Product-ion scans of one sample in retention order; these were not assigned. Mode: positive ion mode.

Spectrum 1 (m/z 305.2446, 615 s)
#1 119.084 / 76
#2 126.086 / 59
#3 161.099 / 53
#4 181.121 / 53
#5 196.143 / 100
#6 202.883 / 65
#7 219.262 / 68
#8 249.112 / 53
#9 257.268 / 41
#10 287.140 / 65

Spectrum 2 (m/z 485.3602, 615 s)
#1 140.066 / 4
#2 161.084 / 2
#3 188.100 / 2
#4 225.080 / 1
#5 287.178 / 1
#6 316.771 / 2
#7 369.349 / 1
#8 418.212 / 1
#9 441.364 / 1
#10 443.221 / 2
#11 471.794 / 1
#12 482.378 / 4
#13 483.346 / 61
#14 483.495 / 1
#15 485.360 / 100

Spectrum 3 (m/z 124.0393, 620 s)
#1 115.965 / 3
#2 124.039 / 100

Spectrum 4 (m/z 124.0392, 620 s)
#1 115.965 / 3
#2 124.040 / 100

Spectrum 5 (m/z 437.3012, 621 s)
#1 83.086 / 4
#2 89.004 / 4
#3 97.101 / 9
#4 113.000 / 51
#5 133.085 / 3
#6 137.058 / 4
#7 139.147 / 7
#8 169.026 / 100
#9 170.031 / 4
#10 187.031 / 6
#11 225.096 / 4
#12 249.253 / 11
#13 267.266 / 3
#14 285.262 / 3
#15 325.309 / 12
#16 435.191 / 5
#17 435.333 / 5
#18 437.301 / 17

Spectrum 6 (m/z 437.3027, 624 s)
#1 75.044 / 2
#2 81.071 / 4
#3 83.085 / 6
#4 97.101 / 5
#5 111.115 / 3
#6 113.000 / 25
#7 169.026 / 100
#8 170.031 / 5
#9 171.027 / 3
#10 187.035 / 5
#11 249.258 / 2
#12 307.297 / 4
#13 325.308 / 7
#14 435.285 / 8
#15 437.308 / 21

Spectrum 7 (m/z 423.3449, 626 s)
#1 99.081 / 5
#2 101.076 / 4
#3 137.134 / 6
#4 155.010 / 5
#5 155.145 / 4
#6 219.012 / 4
#7 231.019 / 4
#8 245.217 / 5
#9 277.255 / 5
#10 293.225 / 5
#11 311.290 / 6
#12 339.234 / 3
#13 380.275 / 3
#14 381.222 / 3
#15 421.124 / 4
#16 421.313 / 4
#17 421.362 / 8
#18 423.346 / 100

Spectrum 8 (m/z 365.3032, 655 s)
#1 84.080 / 3
#2 123.113 / 4
#3 141.981 / 3
#4 155.084 / 4
#5 219.151 / 5
#6 225.091 / 4
#7 236.862 / 4
#8 241.190 / 4
#9 273.117 / 3
#10 287.076 / 6
#11 291.192 / 4
#12 303.049 / 4
#13 335.282 / 4
#14 342.917 / 4
#15 355.121 / 3
#16 363.234 / 4
#17 363.316 / 5
#18 365.303 / 100

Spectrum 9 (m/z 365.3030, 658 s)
#1 80.051 / 5
#2 155.131 / 6
#3 163.126 / 6
#4 191.181 / 4
#5 200.137 / 4
#6 201.020 / 4
#7 209.149 / 5
#8 218.153 / 5
#9 250.309 / 6
#10 291.190 / 4
#11 332.263 / 4
#12 348.205 / 4
#13 359.251 / 4
#14 360.255 / 6
#15 363.195 / 5
#16 363.224 / 6
#17 363.300 / 4
#18 365.299 / 100

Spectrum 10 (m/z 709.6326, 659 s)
#1 184.074 / 14
#2 185.075 / 3
#3 365.301 / 68
#4 366.305 / 12
#5 367.318 / 100
#6 368.322 / 25
#7 369.326 / 4
#8 524.506 / 2
#9 706.596 / 6

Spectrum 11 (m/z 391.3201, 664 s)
#1 81.074 / 5
#2 83.088 / 6
#3 104.051 / 6
#4 107.083 / 4
#5 149.106 / 4
#6 157.102 / 5
#7 175.144 / 4
#8 187.147 / 4
#9 223.057 / 5
#10 322.194 / 4
#11 343.824 / 4
#12 349.274 / 5
#13 352.796 / 4
#14 354.768 / 5
#15 369.233 / 5
#16 373.280 / 4
#17 389.246 / 5
#18 391.321 / 100

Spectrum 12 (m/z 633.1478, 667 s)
#1 87.044 / 10
#2 223.062 / 9
#3 224.056 / 4
#4 225.046 / 5
#5 226.044 / 5
#6 287.004 / 5
#7 299.078 / 5
#8 300.061 / 5
#9 301.060 / 5
#10 355.070 / 5
#11 357.071 / 9
#12 371.094 / 10
#13 372.097 / 7
#14 373.097 / 30
#15 374.094 / 5
#16 447.121 / 9
#17 631.482 / 5
#18 633.150 / 100

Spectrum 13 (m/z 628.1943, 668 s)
#1 87.046 / 12
#2 223.065 / 69
#3 224.067 / 16
#4 225.045 / 26
#5 281.049 / 18
#6 285.005 / 15
#7 297.078 / 15
#8 299.060 / 55
#9 300.060 / 14
#10 355.069 / 54
#11 356.072 / 23
#12 359.027 / 15
#13 371.099 / 100
#14 372.104 / 17
#15 373.099 / 19
#16 374.097 / 22
#17 445.123 / 26
#18 446.111 / 13

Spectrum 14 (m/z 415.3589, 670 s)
#1 95.088 / 82
#2 137.131 / 79
#3 149.095 / 57
#4 175.115 / 100
#5 175.153 / 56
#6 198.143 / 59
#7 203.034 / 56
#8 229.124 / 61
#9 290.137 / 70
#10 319.234 / 52
#11 341.177 / 52
#12 350.840 / 52
#13 372.837 / 56
#14 373.279 / 56
#15 380.177 / 67
#16 397.350 / 92
#17 398.343 / 61
#18 413.379 / 66

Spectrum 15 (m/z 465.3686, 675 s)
#1 81.070 / 9
#2 95.086 / 6
#3 111.119 / 5
#4 161.137 / 6
#5 169.025 / 6
#6 184.047 / 5
#7 184.073 / 6
#8 193.085 / 5
#9 200.981 / 4
#10 237.157 / 5
#11 286.713 / 5
#12 287.185 / 6
#13 302.009 / 5
#14 313.122 / 6
#15 457.320 / 5
#16 462.411 / 5
#17 463.356 / 12
#18 465.370 / 100

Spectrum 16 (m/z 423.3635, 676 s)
#1 83.089 / 12
#2 121.099 / 17
#3 123.116 / 14
#4 135.114 / 18
#5 147.112 / 14
#6 159.115 / 21
#7 184.075 / 16
#8 189.163 / 31
#9 199.152 / 16
#10 201.160 / 32
#11 203.174 / 16
#12 215.185 / 28
#13 243.205 / 16
#14 255.217 / 13
#15 257.224 / 19
#16 283.237 / 16
#17 405.356 / 13
#18 423.369 / 100

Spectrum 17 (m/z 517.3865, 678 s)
#1 81.070 / 5
#2 99.081 / 3
#3 138.072 / 3
#4 234.978 / 2
#5 239.057 / 3
#6 272.151 / 2
#7 325.171 / 2
#8 358.408 / 4
#9 369.183 / 4
#10 373.094 / 2
#11 432.229 / 7
#12 485.408 / 3
#13 508.174 / 2
#14 514.395 / 4
#15 515.324 / 7
#16 515.360 / 11
#17 515.714 / 5
#18 517.386 / 100

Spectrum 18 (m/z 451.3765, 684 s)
#1 98.986 / 32
#2 101.060 / 30
#3 137.107 / 31
#4 155.011 / 36
#5 165.169 / 40
#6 183.042 / 91
#7 188.121 / 30
#8 201.055 / 32
#9 251.079 / 28
#10 293.984 / 28
#11 401.268 / 40
#12 413.263 / 100
#13 432.781 / 48
#14 437.296 / 30
#15 440.233 / 28
#16 449.181 / 58
#17 449.273 / 32
#18 449.368 / 29

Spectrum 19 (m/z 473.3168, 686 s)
#1 82.065 / 5
#2 173.034 / 6
#3 210.214 / 3
#4 228.942 / 4
#5 249.068 / 30
#6 250.069 / 11
#7 251.038 / 3
#8 299.256 / 6
#9 305.128 / 31
#10 306.134 / 11
#11 361.195 / 87
#12 362.202 / 16
#13 417.258 / 49
#14 418.258 / 12
#15 435.331 / 3
#16 471.329 / 14
#17 471.488 / 3
#18 473.317 / 100

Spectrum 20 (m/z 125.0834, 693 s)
#1 84.944 / 29
#2 89.915 / 46
#3 115.960 / 100
#4 116.970 / 75

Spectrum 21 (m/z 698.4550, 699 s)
#1 87.044 / 15
#2 145.082 / 3
#3 184.072 / 6
#4 200.122 / 5
#5 203.126 / 7
#6 258.156 / 3
#7 341.186 / 3
#8 510.346 / 3
#9 553.537 / 3
#10 554.549 / 6
#11 675.441 / 8
#12 694.561 / 2
#13 694.920 / 2
#14 695.319 / 3
#15 695.561 / 3
#16 695.975 / 26
#17 696.477 / 36
#18 698.450 / 100

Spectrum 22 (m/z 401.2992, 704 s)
#1 86.089 / 5
#2 111.114 / 8
#3 163.073 / 5
#4 182.201 / 8
#5 223.165 / 7
#6 243.213 / 6
#7 273.295 / 5
#8 275.994 / 5
#9 280.167 / 5
#10 289.249 / 7
#11 293.876 / 7
#12 363.332 / 5
#13 376.120 / 7
#14 382.344 / 5
#15 393.736 / 14
#16 399.281 / 16
#17 399.315 / 10
#18 401.301 / 100

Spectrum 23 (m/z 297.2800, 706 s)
#1 97.064 / 74
#2 121.062 / 69
#3 127.114 / 77
#4 129.093 / 57
#5 177.164 / 60
#6 186.018 / 66
#7 199.164 / 60
#8 201.130 / 66
#9 216.127 / 100
#10 228.885 / 66
#11 237.185 / 63
#12 247.273 / 91
#13 254.075 / 80
#14 254.282 / 60
#15 258.235 / 63
#16 279.108 / 86
#17 279.231 / 71
#18 297.276 / 80

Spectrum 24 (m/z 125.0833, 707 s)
#1 96.045 / 26
#2 115.962 / 22
#3 116.973 / 11
#4 125.087 / 100

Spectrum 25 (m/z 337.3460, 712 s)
#1 81.071 / 9
#2 85.101 / 13
#3 95.086 / 5
#4 109.101 / 5
#5 110.059 / 6
#6 114.079 / 6
#7 116.073 / 6
#8 213.045 / 7
#9 218.869 / 6
#10 219.911 / 8
#11 230.101 / 5
#12 234.121 / 7
#13 267.268 / 7
#14 282.287 / 6
#15 292.920 / 7
#16 319.236 / 5
#17 321.311 / 6
#18 337.346 / 100

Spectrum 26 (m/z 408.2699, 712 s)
#1 97.028 / 9
#2 169.202 / 8
#3 252.070 / 8
#4 254.079 / 8
#5 296.112 / 9
#6 308.303 / 8
#7 353.743 / 8
#8 387.756 / 100
#9 388.259 / 48
#10 388.756 / 15
#11 389.249 / 15
#12 390.773 / 10
#13 396.762 / 24
#14 397.258 / 13
#15 397.766 / 10
#16 398.268 / 10
#17 406.328 / 8
#18 408.274 / 13

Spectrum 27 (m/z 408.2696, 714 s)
#1 97.029 / 15
#2 137.141 / 10
#3 156.027 / 10
#4 169.027 / 11
#5 200.018 / 16
#6 213.044 / 11
#7 213.163 / 11
#8 238.054 / 11
#9 246.066 / 15
#10 356.184 / 11
#11 387.753 / 100
#12 388.258 / 43
#13 388.760 / 51
#14 389.754 / 12
#15 396.757 / 37
#16 397.265 / 11
#17 398.259 / 10
#18 408.270 / 30

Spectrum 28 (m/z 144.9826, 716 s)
#1 100.114 / 10
#2 117.982 / 13
#3 121.965 / 100
#4 133.962 / 11
#5 144.984 / 64

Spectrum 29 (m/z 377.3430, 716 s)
#1 111.042 / 6
#2 115.061 / 5
#3 184.061 / 7
#4 205.193 / 5
#5 207.125 / 5
#6 208.912 / 7
#7 293.286 / 5
#8 298.235 / 4
#9 312.171 / 5
#10 323.729 / 8
#11 375.163 / 7
#12 375.384 / 9
#13 377.345 / 100

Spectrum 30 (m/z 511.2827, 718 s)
#1 85.107 / 8
#2 142.937 / 100
#3 160.950 / 15
#4 184.890 / 9
#5 202.122 / 13
#6 218.110 / 8
#7 224.170 / 9
#8 285.207 / 9
#9 300.224 / 19
#10 339.250 / 9
#11 358.249 / 8
#12 370.242 / 12
#13 386.261 / 21
#14 420.256 / 8
#15 420.715 / 9
#16 452.141 / 13
#17 494.279 / 15
#18 511.280 / 24

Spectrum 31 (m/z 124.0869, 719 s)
#1 96.047 / 3
#2 124.087 / 100

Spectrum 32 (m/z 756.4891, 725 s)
#1 81.032 / 1
#2 87.045 / 5
#3 117.091 / 1
#4 185.115 / 2
#5 203.131 / 1
#6 264.269 / 1
#7 561.377 / 1
#8 576.503 / 2
#9 704.473 / 2
#10 733.456 / 2
#11 733.498 / 4
#12 733.988 / 4
#13 734.500 / 3
#14 753.043 / 3
#15 753.555 / 2
#16 754.021 / 21
#17 754.521 / 19
#18 756.496 / 100

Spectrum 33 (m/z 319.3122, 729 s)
#1 107.067 / 3
#2 122.085 / 7
#3 123.094 / 17
#4 186.010 / 3
#5 219.174 / 2
#6 249.147 / 2
#7 264.117 / 2
#8 282.122 / 3
#9 288.096 / 2
#10 291.084 / 3
#11 304.286 / 5
#12 305.297 / 2
#13 308.013 / 4
#14 317.125 / 5
#15 317.225 / 2
#16 317.319 / 3
#17 319.310 / 100

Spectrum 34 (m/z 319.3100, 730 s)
#1 107.084 / 4
#2 122.087 / 3
#3 123.093 / 22
#4 137.106 / 4
#5 149.106 / 5
#6 150.061 / 4
#7 161.028 / 4
#8 165.051 / 4
#9 174.991 / 3
#10 229.005 / 4
#11 242.855 / 3
#12 276.271 / 3
#13 278.022 / 3
#14 282.140 / 5
#15 308.176 / 4
#16 317.298 / 3
#17 317.337 / 6
#18 319.310 / 100

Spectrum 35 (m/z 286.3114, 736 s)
#1 83.087 / 8
#2 106.075 / 8
#3 110.059 / 10
#4 116.971 / 10
#5 117.958 / 8
#6 156.105 / 8
#7 178.115 / 17
#8 192.881 / 8
#9 228.893 / 10
#10 233.879 / 9
#11 235.898 / 9
#12 238.880 / 8
#13 246.905 / 9
#14 251.904 / 9
#15 257.886 / 11
#16 268.304 / 11
#17 281.896 / 9
#18 286.312 / 100

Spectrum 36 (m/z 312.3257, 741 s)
#1 83.088 / 8
#2 133.974 / 9
#3 142.047 / 8
#4 160.112 / 6
#5 163.007 / 9
#6 184.073 / 9
#7 185.023 / 9
#8 198.091 / 6
#9 234.216 / 6
#10 255.864 / 9
#11 290.881 / 8
#12 294.318 / 7
#13 300.122 / 6
#14 308.895 / 7
#15 310.086 / 7
#16 310.181 / 6
#17 310.327 / 11
#18 312.326 / 100

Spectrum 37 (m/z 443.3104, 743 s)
#1 83.086 / 16
#2 104.993 / 12
#3 121.103 / 6
#4 125.095 / 6
#5 138.061 / 6
#6 151.074 / 6
#7 151.149 / 6
#8 161.096 / 7
#9 177.098 / 8
#10 189.131 / 6
#11 193.148 / 7
#12 226.175 / 6
#13 233.223 / 7
#14 243.096 / 7
#15 289.280 / 6
#16 424.357 / 7
#17 441.313 / 11
#18 443.314 / 100

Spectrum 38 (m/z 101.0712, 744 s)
#1 98.009 / 14
#2 99.006 / 8
#3 101.073 / 100

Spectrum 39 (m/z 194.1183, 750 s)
#1 194.116 / 100

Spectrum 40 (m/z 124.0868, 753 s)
#1 123.059 / 2
#2 123.092 / 12
#3 123.978 / 3
#4 124.013 / 3
#5 124.039 / 98
#6 124.059 / 7
#7 124.087 / 100

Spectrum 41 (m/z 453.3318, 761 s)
#1 85.101 / 5
#2 129.072 / 4
#3 172.168 / 4
#4 173.059 / 5
#5 183.035 / 4
#6 187.038 / 67
#7 191.917 / 5
#8 216.030 / 5
#9 236.192 / 5
#10 241.106 / 5
#11 263.040 / 5
#12 273.878 / 4
#13 277.125 / 4
#14 300.052 / 4
#15 341.677 / 4
#16 451.366 / 5
#17 451.819 / 4
#18 453.335 / 100

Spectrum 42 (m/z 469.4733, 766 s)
#1 108.939 / 4
#2 144.009 / 4
#3 169.025 / 4
#4 207.105 / 6
#5 214.224 / 4
#6 244.264 / 100
#7 245.268 / 9
#8 310.075 / 4
#9 349.277 / 4
#10 369.148 / 4
#11 428.730 / 4
#12 462.310 / 4
#13 466.500 / 27
#14 466.538 / 28
#15 467.436 / 5
#16 467.500 / 19
#17 467.540 / 15
#18 469.476 / 61

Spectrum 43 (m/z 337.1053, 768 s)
#1 80.051 / 11
#2 96.042 / 9
#3 109.099 / 14
#4 123.119 / 8
#5 131.036 / 8
#6 140.069 / 9
#7 206.050 / 13
#8 233.083 / 11
#9 234.074 / 14
#10 235.133 / 10
#11 284.254 / 9
#12 297.743 / 9
#13 308.832 / 8
#14 317.287 / 10
#15 331.669 / 15
#16 335.238 / 20
#17 335.319 / 8
#18 337.109 / 100

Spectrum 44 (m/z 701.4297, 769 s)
#1 184.074 / 1
#2 217.874 / 1
#3 226.113 / 1
#4 230.938 / 1
#5 243.135 / 1
#6 293.189 / 1
#7 327.077 / 1
#8 473.317 / 1
#9 561.479 / 3
#10 680.443 / 1
#11 681.444 / 2
#12 698.269 / 1
#13 698.451 / 10
#14 698.949 / 5
#15 699.279 / 1
#16 699.457 / 5
#17 699.557 / 1
#18 701.431 / 100

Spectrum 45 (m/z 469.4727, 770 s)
#1 121.087 / 4
#2 226.217 / 3
#3 226.257 / 10
#4 242.283 / 3
#5 243.743 / 4
#6 244.220 / 5
#7 244.265 / 75
#8 245.193 / 4
#9 245.267 / 32
#10 311.275 / 4
#11 460.820 / 6
#12 466.523 / 26
#13 467.344 / 9
#14 467.378 / 6
#15 467.443 / 3
#16 467.504 / 16
#17 467.542 / 21
#18 469.476 / 100

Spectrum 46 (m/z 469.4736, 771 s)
#1 86.110 / 3
#2 145.011 / 3
#3 145.141 / 3
#4 181.065 / 3
#5 244.264 / 100
#6 245.267 / 10
#7 250.961 / 3
#8 337.203 / 3
#9 344.765 / 3
#10 465.467 / 3
#11 466.399 / 3
#12 466.497 / 22
#13 466.532 / 35
#14 466.719 / 3
#15 467.364 / 4
#16 467.502 / 11
#17 467.540 / 14
#18 469.474 / 57

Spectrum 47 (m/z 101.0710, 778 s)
#1 89.003 / 14
#2 101.070 / 100

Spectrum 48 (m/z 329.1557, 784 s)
#1 79.908 / 7
#2 117.954 / 6
#3 130.084 / 7
#4 202.180 / 7
#5 216.053 / 9
#6 230.892 / 16
#7 232.861 / 6
#8 238.872 / 9
#9 240.876 / 8
#10 245.878 / 10
#11 257.144 / 6
#12 272.094 / 9
#13 281.896 / 15
#14 283.148 / 18
#15 286.989 / 6
#16 305.002 / 9
#17 327.248 / 16
#18 329.154 / 100

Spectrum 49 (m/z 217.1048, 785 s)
#1 137.923 / 11
#2 153.942 / 6
#3 172.978 / 12
#4 176.949 / 14
#5 192.969 / 15
#6 202.114 / 8
#7 217.106 / 100

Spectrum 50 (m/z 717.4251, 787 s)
#1 151.111 / 8
#2 193.156 / 9
#3 441.214 / 8
#4 442.214 / 6
#5 497.278 / 98
#6 498.287 / 32
#7 499.290 / 3
#8 661.362 / 2
#9 717.427 / 100

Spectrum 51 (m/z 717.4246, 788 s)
#1 151.113 / 4
#2 193.159 / 9
#3 243.132 / 4
#4 441.220 / 8
#5 497.280 / 100
#6 498.281 / 28
#7 499.289 / 3
#8 515.295 / 3
#9 714.553 / 2
#10 715.529 / 3
#11 717.425 / 67

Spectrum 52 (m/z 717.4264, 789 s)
#1 87.045 / 4
#2 99.079 / 3
#3 117.092 / 3
#4 121.063 / 2
#5 151.110 / 7
#6 193.160 / 6
#7 243.137 / 2
#8 251.049 / 3
#9 306.278 / 2
#10 363.186 / 3
#11 385.159 / 2
#12 441.213 / 13
#13 442.221 / 4
#14 497.280 / 100
#15 498.282 / 32
#16 499.294 / 6
#17 714.529 / 2
#18 717.426 / 83

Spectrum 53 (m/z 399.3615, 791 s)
#1 109.066 / 23
#2 111.119 / 11
#3 123.082 / 19
#4 123.107 / 10
#5 141.140 / 12
#6 147.120 / 13
#7 150.140 / 12
#8 191.148 / 10
#9 203.183 / 11
#10 212.035 / 11
#11 215.179 / 10
#12 220.997 / 11
#13 273.229 / 19
#14 341.185 / 13
#15 357.267 / 10
#16 379.340 / 12
#17 383.667 / 10
#18 399.359 / 100

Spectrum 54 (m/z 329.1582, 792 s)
#1 123.118 / 7
#2 189.038 / 8
#3 191.102 / 7
#4 197.188 / 9
#5 211.878 / 9
#6 230.886 / 9
#7 245.882 / 9
#8 257.012 / 9
#9 262.890 / 12
#10 268.096 / 10
#11 279.910 / 10
#12 281.903 / 15
#13 305.971 / 10
#14 311.260 / 9
#15 327.247 / 8
#16 327.306 / 11
#17 327.377 / 9
#18 329.161 / 100

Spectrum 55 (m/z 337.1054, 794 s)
#1 83.081 / 11
#2 97.028 / 11
#3 213.165 / 11
#4 242.168 / 10
#5 244.035 / 11
#6 293.910 / 12
#7 298.304 / 10
#8 308.209 / 15
#9 312.171 / 15
#10 316.091 / 10
#11 317.257 / 11
#12 318.272 / 9
#13 319.293 / 8
#14 320.294 / 11
#15 325.065 / 15
#16 335.134 / 11
#17 335.206 / 9
#18 337.102 / 100

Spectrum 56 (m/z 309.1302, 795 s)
#1 76.042 / 7
#2 95.074 / 10
#3 123.083 / 7
#4 149.093 / 6
#5 149.134 / 7
#6 212.019 / 5
#7 264.232 / 4
#8 270.287 / 7
#9 276.006 / 6
#10 291.125 / 6
#11 307.240 / 10
#12 309.130 / 100

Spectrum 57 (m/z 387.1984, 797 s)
#1 127.038 / 7
#2 129.052 / 7
#3 159.047 / 7
#4 216.067 / 9
#5 225.230 / 8
#6 252.193 / 7
#7 272.019 / 5
#8 324.038 / 5
#9 339.352 / 9
#10 341.193 / 20
#11 382.720 / 3
#12 385.195 / 7
#13 385.257 / 27
#14 387.199 / 100

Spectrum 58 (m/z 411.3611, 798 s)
#1 109.064 / 13
#2 113.001 / 9
#3 125.131 / 8
#4 126.101 / 9
#5 135.118 / 9
#6 139.124 / 9
#7 161.136 / 12
#8 162.099 / 6
#9 189.119 / 6
#10 193.976 / 10
#11 205.198 / 11
#12 311.270 / 9
#13 327.288 / 11
#14 369.333 / 7
#15 388.238 / 7
#16 409.345 / 12
#17 409.390 / 13
#18 411.359 / 100

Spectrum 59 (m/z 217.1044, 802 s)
#1 138.051 / 9
#2 153.938 / 9
#3 174.960 / 7
#4 175.071 / 9
#5 176.120 / 11
#6 189.114 / 7
#7 190.091 / 7
#8 198.076 / 8
#9 201.133 / 8
#10 217.104 / 100

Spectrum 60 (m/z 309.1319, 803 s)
#1 100.112 / 7
#2 132.077 / 6
#3 149.127 / 6
#4 151.094 / 9
#5 208.980 / 8
#6 269.970 / 8
#7 270.278 / 7
#8 292.136 / 11
#9 307.039 / 8
#10 307.171 / 12
#11 307.270 / 9
#12 309.133 / 100

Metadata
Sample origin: Mus musculus
MS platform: maXis
Study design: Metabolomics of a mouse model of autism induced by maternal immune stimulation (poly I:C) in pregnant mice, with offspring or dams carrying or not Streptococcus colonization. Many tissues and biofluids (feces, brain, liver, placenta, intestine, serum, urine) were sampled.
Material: cecum
Treatment: saline, Streptococcus
Project: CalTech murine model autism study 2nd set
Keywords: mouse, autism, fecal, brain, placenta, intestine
